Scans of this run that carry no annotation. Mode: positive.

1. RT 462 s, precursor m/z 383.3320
strong (>30%): 67.055 69.070 81.070 83.086 93.070 95.086 107.086 109.101 121.101 123.117 133.101 135.117 147.117 149.132 161.132 163.148
medium (5-30%): 97.102 105.070 119.086 159.116 175.148 191.179

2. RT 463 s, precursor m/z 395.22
strong (>30%): 98.097 173.011 174.990 189.005 311.117
medium (5-30%): 116.972 116.985 131.000 145.016 157.016 158.995 167.036 170.995 177.006 181.052 182.154 185.011 187.026 195.068 199.026 203.021 209.083

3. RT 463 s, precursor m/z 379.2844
strong (>30%): 107.086 133.101 161.096 179.107
medium (5-30%): 93.070 105.070 121.065 135.117 180.110
weak (<5%): 57.071 59.050 91.054 95.050 95.086 109.101 119.086 123.044 134.105 137.059 151.112 162.099 197.117

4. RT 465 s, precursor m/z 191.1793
strong (>30%): 95.086 107.086 121.101 135.117 191.179
medium (5-30%): 55.055 69.070 81.070 83.086 93.070 97.102 109.101 123.117 149.132
weak (<5%): 57.071 67.055 79.055 96.089 108.089 111.117 122.105 136.120

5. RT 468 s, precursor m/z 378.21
strong (>30%): 335.167 337.182 355.193
medium (5-30%): 237.057 257.083 333.151 336.168 338.186 353.178
weak (<5%): 57.071 64.085 64.089 72.938 81.070 89.060 165.036 179.051 243.066 255.067 331.134 351.162 356.197

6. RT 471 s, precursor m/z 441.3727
strong (>30%): 57.071 69.071 81.070 93.070 95.086 107.086 109.102 119.086 121.102 123.117 133.101 135.117 137.133 147.117 149.133 159.117 161.133 163.148 189.164 203.180 205.159 217.195

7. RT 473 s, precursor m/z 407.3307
strong (>30%): 69.071 81.070 95.086 107.086 109.101 119.086 121.101 133.101 145.101 147.117 159.117 187.148 201.164 203.179
medium (5-30%): 57.071 83.086 93.070 105.070 123.117 135.117 161.132 173.132

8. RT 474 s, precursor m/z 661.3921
strong (>30%): 245.063 439.318
medium (5-30%): 440.321 461.214
weak (<5%): 246.066

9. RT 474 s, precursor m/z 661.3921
strong (>30%): 245.063 439.318 440.321
medium (5-30%): 246.066
weak (<5%): 217.158 441.326 461.214 462.218 661.388

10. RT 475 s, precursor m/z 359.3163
strong (>30%): 57.071 71.086 81.070 85.102 95.086
medium (5-30%): 55.055 57.034 67.055 69.070 83.086 97.102 109.102 111.117 123.117
weak (<5%): 58.074 96.090 99.117 203.104 341.304

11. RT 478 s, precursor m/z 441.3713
strong (>30%): 55.055 57.071 69.070 71.086 81.070 83.086 95.086 97.102 107.086 109.101 119.086 121.101 123.117 133.101 135.117 147.117 149.133 161.132 163.148 189.164 203.180 217.194

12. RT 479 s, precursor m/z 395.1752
strong (>30%): 98.097 311.117
medium (5-30%): 182.154
weak (<5%): 57.071 69.070 81.070 85.066 95.086 96.081 99.100 312.120

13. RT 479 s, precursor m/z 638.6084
strong (>30%): 283.263 311.294
medium (5-30%): 284.266 312.298
weak (<5%): 57.070 69.071 71.086 81.070 83.086 85.102 95.086 97.102

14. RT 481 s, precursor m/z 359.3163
strong (>30%): 57.071 71.086 81.071 85.102 95.086
medium (5-30%): 55.055 57.034 67.055 69.071 83.086 97.102 109.102 111.117 123.117
weak (<5%): 58.074 75.045 96.089 341.304

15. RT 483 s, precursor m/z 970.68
strong (>30%): 969.669 970.672

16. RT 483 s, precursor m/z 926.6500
strong (>30%): 925.641 926.645

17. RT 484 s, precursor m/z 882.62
strong (>30%): 881.618 882.621

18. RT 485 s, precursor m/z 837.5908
strong (>30%): 837.591

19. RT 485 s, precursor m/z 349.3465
strong (>30%): 55.055 57.071 67.055 69.071 71.086 81.070 83.086 95.086 97.102 109.102
medium (5-30%): 85.102 93.070 97.065 107.086 111.117 121.101 123.117 135.117 149.133 163.148 331.336 349.347

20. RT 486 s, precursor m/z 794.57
strong (>30%): 793.565 794.568

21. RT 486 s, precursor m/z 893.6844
strong (>30%): 893.687
medium (5-30%): 439.341
weak (<5%): 440.345

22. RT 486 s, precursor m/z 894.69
strong (>30%): 894.689
medium (5-30%): 439.340 440.344

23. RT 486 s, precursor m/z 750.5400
strong (>30%): 749.539 750.543

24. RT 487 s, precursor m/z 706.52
strong (>30%): 706.515
weak (<5%): 64.018

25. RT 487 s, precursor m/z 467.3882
strong (>30%): 81.070 95.086 109.101 123.117 137.132
medium (5-30%): 57.071 69.070 83.086 93.070 107.086 119.086 121.101 131.085 133.101 135.117 145.101 147.117 149.132 159.117 161.132 173.133 227.179

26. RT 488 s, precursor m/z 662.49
strong (>30%): 661.487 662.490

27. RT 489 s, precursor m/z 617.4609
strong (>30%): 617.459

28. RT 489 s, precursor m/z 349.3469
strong (>30%): 55.055 57.071 67.055 69.070 81.070 83.086 95.086 97.102 109.101 121.101
medium (5-30%): 71.086 79.055 85.102 93.070 107.086 111.081 111.117 123.117 135.117 137.133 149.132 331.337

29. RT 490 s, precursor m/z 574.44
strong (>30%): 573.434 574.438

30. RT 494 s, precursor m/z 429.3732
strong (>30%): 165.091
medium (5-30%): 57.071 69.070 71.086 81.070 83.086 85.102 95.086 109.101 149.096 163.112 166.094 175.112 177.091 191.107 205.122 219.138 311.294
weak (<5%): 107.086 159.117 177.127 201.128

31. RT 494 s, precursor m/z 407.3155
strong (>30%): 107.086 133.101 161.096 179.107
medium (5-30%): 93.070 105.070 109.101 121.065 135.117 180.110
weak (<5%): 57.071 59.050 81.070 89.060 95.086 119.086 123.044 134.105 137.059 151.111 162.100 197.117

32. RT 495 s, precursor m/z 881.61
strong (>30%): 881.611
weak (<5%): 81.070 95.086 107.086 266.959 597.433

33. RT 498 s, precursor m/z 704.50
strong (>30%): 704.500
weak (<5%): 419.225 420.228

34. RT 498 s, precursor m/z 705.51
strong (>30%): 705.507
weak (<5%): 81.070 419.225 420.228

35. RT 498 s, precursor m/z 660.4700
strong (>30%): 660.474
weak (<5%): 375.197 376.204

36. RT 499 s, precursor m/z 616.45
strong (>30%): 616.448
weak (<5%): 331.173 332.176

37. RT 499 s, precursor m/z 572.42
strong (>30%): 572.422
weak (<5%): 287.146 288.150

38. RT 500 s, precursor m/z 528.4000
strong (>30%): 528.395
weak (<5%): 243.120

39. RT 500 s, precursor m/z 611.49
strong (>30%): 311.294 312.298
medium (5-30%): 89.060
weak (<5%): 57.071 71.086 133.086

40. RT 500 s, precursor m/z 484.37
strong (>30%): 484.369
weak (<5%): 64.081 199.094

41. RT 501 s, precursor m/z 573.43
strong (>30%): 573.430
weak (<5%): 287.146 288.151

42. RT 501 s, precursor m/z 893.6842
strong (>30%): 439.340
medium (5-30%): 440.343 893.685
weak (<5%): 64.080

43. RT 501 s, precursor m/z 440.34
strong (>30%): 440.343
weak (<5%): 57.071 81.070 89.060 95.086 119.086 121.101 135.117 161.133

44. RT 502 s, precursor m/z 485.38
strong (>30%): 485.378
weak (<5%): 89.060

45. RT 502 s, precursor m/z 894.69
strong (>30%): 439.339 440.343
medium (5-30%): 894.688
weak (<5%): 441.345

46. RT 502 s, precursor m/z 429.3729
strong (>30%): 165.091
medium (5-30%): 57.071 71.086 81.070 85.102 95.086 149.096 163.112 164.083 166.094 177.091 191.107 205.122 311.294
weak (<5%): 69.070 83.086 109.101 137.096 175.112 187.112 201.128 219.138

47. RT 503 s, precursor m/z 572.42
strong (>30%): 572.421
weak (<5%): 89.060 95.086 109.101 287.146

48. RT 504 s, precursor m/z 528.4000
strong (>30%): 528.396
weak (<5%): 89.060 243.120

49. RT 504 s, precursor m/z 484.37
strong (>30%): 484.369
weak (<5%): 81.070 89.060 199.094

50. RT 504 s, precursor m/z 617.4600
strong (>30%): 617.459
weak (<5%): 81.070 93.070 95.086

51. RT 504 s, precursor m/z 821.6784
strong (>30%): 108.055 160.086 176.117 228.149 585.461
medium (5-30%): 81.071 95.086 230.035 244.181 261.185 329.245 441.444 531.295 543.975 721.588 785.793

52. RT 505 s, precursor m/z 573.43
strong (>30%): 573.432
weak (<5%): 60.045

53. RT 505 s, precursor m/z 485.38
strong (>30%): 485.381
weak (<5%): 57.071 63.899 89.060 95.086

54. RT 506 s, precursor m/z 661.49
strong (>30%): 661.485
weak (<5%): 63.908 95.086

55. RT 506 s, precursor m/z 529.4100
strong (>30%): 529.406
medium (5-30%): 528.395

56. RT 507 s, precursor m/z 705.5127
strong (>30%): 705.511
weak (<5%): 81.070 89.060 93.070 95.086 107.086 109.102 119.086 121.101 135.117 149.133 159.117 163.149 285.114 311.296

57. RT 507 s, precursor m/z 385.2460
strong (>30%): 102.012 160.995 273.120 385.245
medium (5-30%): 118.973 274.123
weak (<5%): 57.071 71.086 231.099

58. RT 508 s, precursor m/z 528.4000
strong (>30%): 528.396
weak (<5%): 89.060 243.121

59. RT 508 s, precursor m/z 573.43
strong (>30%): 573.433
weak (<5%): 89.060

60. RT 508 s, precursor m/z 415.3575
strong (>30%): 57.071 69.071 71.086 81.070 83.086 95.086 97.102 107.086 109.102 121.101 123.117 135.117 147.117 159.117 175.112 397.347 415.359
medium (5-30%): 93.070 111.117 119.086 145.101 379.337

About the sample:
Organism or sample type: Euphorbiaceae
MS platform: Q-Exactive Plus
Study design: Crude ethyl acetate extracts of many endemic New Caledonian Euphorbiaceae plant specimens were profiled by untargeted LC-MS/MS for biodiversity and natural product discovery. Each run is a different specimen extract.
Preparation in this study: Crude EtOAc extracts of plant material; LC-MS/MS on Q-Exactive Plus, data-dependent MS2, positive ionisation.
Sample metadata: material: plant crude extract; method: Q-Exactive Plus, ddMS2, positive mode; extract: ethyl acetate; setting: New Caledonia
Study: New Caledonian Euphorbiaceae part2
